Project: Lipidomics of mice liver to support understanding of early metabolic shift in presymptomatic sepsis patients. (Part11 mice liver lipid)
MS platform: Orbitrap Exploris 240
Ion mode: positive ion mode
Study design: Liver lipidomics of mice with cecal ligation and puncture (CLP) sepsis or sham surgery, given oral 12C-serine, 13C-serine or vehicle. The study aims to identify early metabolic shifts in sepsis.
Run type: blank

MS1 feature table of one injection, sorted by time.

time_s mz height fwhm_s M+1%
956 770.564 9.1e4 11 -
956 777.071 8.3e4 4 -
956 557.445 7.3e4 9 -
956 529.414 7.2e4 13 -
956 587.868 6.0e4 23 -
956 494.441 5.9e4 14 -
956 895.333 5.4e4 8 -
957 203.086 2.0e5 11 -
957 753.562 1.0e5 6 -
957 797.928 8.8e4 80 -
957 453.344 6.8e4 62 -
957 363.310 6.8e4 6 -
957 222.113 6.6e4 7 -
957 757.887 6.4e4 6 -
957 673.494 6.0e4 5 -
957 762.558 1.4e5 5 -
957 811.604 1.2e5 12 -
957 1072.294 8.1e4 14 -
957 911.664 7.5e4 17 -
957 775.065 6.5e4 14 -
957 628.463 6.3e4 13 -
957 584.439 6.2e4 5 -
957 425.364 6.1e4 23 -
958 720.539 1.4e5 22 -
958 600.468 1.4e5 232 -
958 898.770 1.4e5 9 -
958 782.578 1.0e5 15 -
958 682.513 8.5e4 7 -
958 972.722 6.4e4 9 -
958 573.439 5.3e4 9 -
959 856.637 1.1e5 10 -
959 759.901 1.1e5 16 -
959 403.353 8.6e4 48 -
959 557.348 8.3e4 9 -
959 535.335 7.2e4 28 -
959 832.738 6.9e4 7 -
959 573.359 6.0e4 37 -
959 1027.293 1.4e5 3 -
959 767.561 1.3e5 10 -
959 832.505 9.6e4 55 -
959 954.834 8.0e4 8 -
959 811.679 7.1e4 6 -
959 466.374 6.0e4 23 -
959 608.385 5.6e4 12 -
959 309.227 5.6e4 7 -
959 672.526 5.3e4 20 -
959 665.461 5.2e4 6 -
960 714.527 1.1e5 2 -
960 801.587 9.7e4 32 -
960 806.723 9.3e4 7 -
960 904.730 8.9e4 7 -
960 609.381 8.9e4 20 -
960 697.939 7.9e4 5 -
960 837.620 6.7e4 5 -
960 993.742 6.6e4 32 -
960 953.580 6.6e4 7 -
960 675.508 5.8e4 12 -
960 252.951 5.3e4 5 -
960 827.652 5.3e4 5 -
960 579.361 4.8e4 5 -
961 919.699 8.1e4 8 -
961 585.109 8.1e4 11 -
961 1014.252 6.7e4 23 -
961 760.058 5.5e4 7 -
961 450.415 5.1e4 19 -
961 753.559 8.3e4 7 -
961 232.897 8.0e4 44 -
961 1217.391 7.4e4 5 91
961 261.131 4.6e4 8 -
962 1392.398 8.6e4 3 108
962 615.454 6.6e4 8 -
962 379.305 5.1e4 5 -
962 1071.791 4.9e4 5 -
962 497.424 4.9e4 14 -
962 728.536 4.8e4 6 -
962 408.919 4.7e4 59 -
963 779.575 9.3e4 7 -
963 1406.436 9.0e4 3 121
963 643.151 8.4e4 6 -
963 893.545 7.5e4 24 -
963 746.560 6.3e4 12 -
963 875.985 6.1e4 6 -
963 722.739 5.8e4 5 -
963 1411.434 5.3e4 3 -
963 789.637 1.5e5 9 45
963 837.290 6.7e4 37 -
963 876.531 5.3e4 16 -
964 773.658 1.3e5 5 72
964 492.884 9.5e4 122 -
964 830.610 9.2e4 9 -
964 695.522 7.4e4 9 -
964 775.564 6.0e4 8 -
965 824.769 1.8e5 10 67
965 761.556 6.6e4 6 -
965 810.754 1.1e5 19 59
965 795.726 9.3e4 10 -
965 832.605 7.3e4 11 -
966 899.773 1.1e5 13 -
966 765.227 5.7e4 4 -
967 799.678 1.1e5 9 49
